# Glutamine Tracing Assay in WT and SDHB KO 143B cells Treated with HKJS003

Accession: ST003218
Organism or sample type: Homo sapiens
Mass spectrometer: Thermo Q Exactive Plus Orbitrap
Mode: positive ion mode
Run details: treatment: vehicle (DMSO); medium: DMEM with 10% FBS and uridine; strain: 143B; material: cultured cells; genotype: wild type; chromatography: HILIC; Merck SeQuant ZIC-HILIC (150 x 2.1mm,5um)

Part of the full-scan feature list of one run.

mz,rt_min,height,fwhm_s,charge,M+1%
369.250,11.68,5.1e5,20,1,22
104.107,11.75,4.4e5,13,-,-
74.097,11.85,2.9e7,9,1,0
104.107,11.92,1.2e6,6,-,-
74.097,11.97,3.0e7,12,-,-
139.123,11.97,3.8e6,264,-,-
144.138,11.97,5.7e5,251,-,-
90.092,11.99,1.9e6,13,-,-
88.076,12.04,6.9e6,20,-,-
98.097,12.04,6.4e5,200,-,-
74.097,12.06,3.0e7,9,-,-
96.081,12.06,1.1e6,10,-,-
123.041,12.16,1.3e6,144,-,-
137.071,12.16,7.8e5,7,-,-
84.081,12.16,5.3e5,55,-,-
123.041,12.23,1.3e6,13,-,-
131.163,12.26,2.0e6,19,-,-
90.092,12.33,2.0e6,6,-,-
114.092,12.33,1.4e6,65,-,-
138.074,12.33,5.9e5,7,-,-
113.108,12.35,5.6e6,238,-,-
72.081,12.35,1.6e6,66,-,-
100.113,12.35,1.1e6,203,-,-
116.107,12.35,6.1e5,267,1,10
147.113,12.42,1.4e7,17,1,7
130.087,12.42,8.9e6,19,1,7
218.186,12.42,4.3e5,29,-,-
84.081,12.45,3.6e6,19,1,6
191.103,12.45,8.1e5,20,1,10
129.103,12.45,5.7e5,20,-,-
139.123,12.50,3.8e6,6,-,-
72.081,12.50,1.7e6,7,-,-
114.092,12.50,1.4e6,7,-,-
131.163,12.52,2.0e6,13,-,-
90.092,12.52,2.0e6,6,-,-
322.077,12.52,1.0e6,12,1,13
344.059,12.52,7.3e5,13,1,13
104.107,12.54,4.7e5,7,-,-
246.181,12.57,1.6e6,17,1,14
123.041,12.57,1.3e6,14,-,-
96.081,12.57,1.2e6,30,-,-
74.097,12.64,3.2e7,24,-,-
131.163,12.64,2.1e6,9,-,-
90.092,12.64,2.0e6,10,-,-
123.041,12.64,1.3e6,6,-,-
137.077,12.66,4.7e5,27,-,-
137.071,12.74,6.1e7,27,1,8
123.041,12.74,1.4e6,14,-,-
88.076,12.76,7.1e6,35,-,-
72.081,12.76,1.6e6,16,-,-
74.097,12.78,3.1e7,12,-,-
138.074,12.78,4.5e6,13,1,5
90.092,12.78,1.9e6,7,-,-
123.056,12.78,5.2e5,198,-,-
139.123,12.88,3.8e6,24,-,-
72.081,12.88,1.7e6,7,-,-
96.081,12.88,1.1e6,22,-,-
116.107,12.88,6.2e5,22,-,-
175.119,12.93,2.6e7,22,1,7
74.097,12.98,3.1e7,16,-,-
90.092,12.98,3.1e6,10,-,-
197.101,12.98,9.2e5,20,-,-
70.066,13.00,4.8e5,24,-,-
114.092,13.02,1.4e6,26,-,-
74.097,13.10,3.1e7,6,-,-
96.081,13.10,1.1e6,7,-,-
113.108,13.12,5.7e6,33,-,-
139.123,13.12,4.1e6,29,-,-
74.097,13.14,3.1e7,12,-,-
90.092,13.14,2.2e6,26,-,-
104.107,13.17,8.7e5,6,-,-
70.066,13.31,4.4e5,35,-,-
114.092,13.41,1.4e6,14,-,-
74.097,13.46,3.3e7,14,-,-
114.092,13.48,1.4e6,9,-,-
88.076,13.50,7.3e6,9,-,-
111.092,13.50,2.6e6,45,-,-
100.113,13.50,1.1e6,52,-,-
74.097,13.55,3.2e7,16,-,-
96.081,13.55,1.1e6,26,-,-
100.113,13.60,1.0e6,6,-,-
88.076,13.67,7.5e6,14,-,-
131.163,13.67,2.2e6,33,-,-
123.041,13.67,1.5e6,22,-,-
74.097,13.79,2.7e7,6,-,-
88.076,13.84,7.4e6,16,-,-
90.092,13.84,2.1e6,68,-,-
96.081,13.84,1.2e6,26,-,-
151.035,13.84,4.8e5,82,-,-
171.149,13.91,7.6e6,337,-,-
123.041,13.91,1.5e6,10,-,-
74.097,13.94,3.3e7,16,-,-
116.107,13.94,7.1e5,82,-,-
88.076,13.96,7.7e6,23,-,-
74.097,14.18,3.0e7,7,-,-
131.163,14.18,1.9e6,20,-,-
96.081,14.27,1.1e6,9,-,-
88.076,14.32,7.3e6,6,-,-
171.149,14.35,7.5e6,14,-,-
70.066,14.37,4.3e5,107,-,-
72.081,14.42,1.8e6,68,-,-
74.097,14.44,3.7e7,14,-,-
144.138,14.47,5.7e5,176,-,-
100.113,14.49,1.1e6,56,-,-
113.108,14.51,6.4e6,120,-,-
111.092,14.51,3.0e6,55,-,-
88.076,14.66,7.7e6,23,-,-
151.035,14.66,4.8e5,38,-,-
72.081,14.73,1.7e6,19,-,-
131.163,14.85,2.1e6,33,-,-
96.081,14.85,1.3e6,25,-,-
139.123,14.88,4.6e6,126,-,-
90.092,14.88,2.2e6,12,-,-
88.076,15.00,7.8e6,27,-,-
72.081,15.00,1.7e6,13,-,-
96.081,15.04,1.2e6,13,-,-
74.097,15.16,3.3e7,13,-,-
90.092,15.16,2.3e6,23,-,-
151.035,15.21,4.6e5,35,-,-
128.954,15.24,5.1e5,143,-,-
116.107,15.31,8.0e5,52,-,-
74.097,15.38,3.7e7,12,-,-
158.165,15.38,1.2e6,61,-,-
131.163,15.40,2.1e6,12,-,-
90.092,15.43,2.2e6,9,-,-
72.081,15.43,1.9e6,25,-,-
96.081,15.43,1.3e6,12,-,-
111.092,15.45,2.9e6,36,-,-
88.076,15.50,8.0e6,12,-,-
128.954,15.57,5.5e5,14,-,-
111.092,15.69,2.5e6,36,-,-
131.163,15.69,2.2e6,40,-,-
123.041,15.72,1.5e6,51,-,-
96.081,15.72,1.2e6,16,-,-
96.081,15.84,1.1e6,6,-,-
74.097,15.93,3.6e7,45,-,-
88.076,15.96,8.3e6,13,-,-
90.092,15.96,2.2e6,30,-,-
96.081,15.96,1.1e6,9,-,-
90.092,16.17,2.2e6,20,-,-
96.081,16.22,1.1e6,14,-,-
74.097,16.25,3.7e7,19,-,-
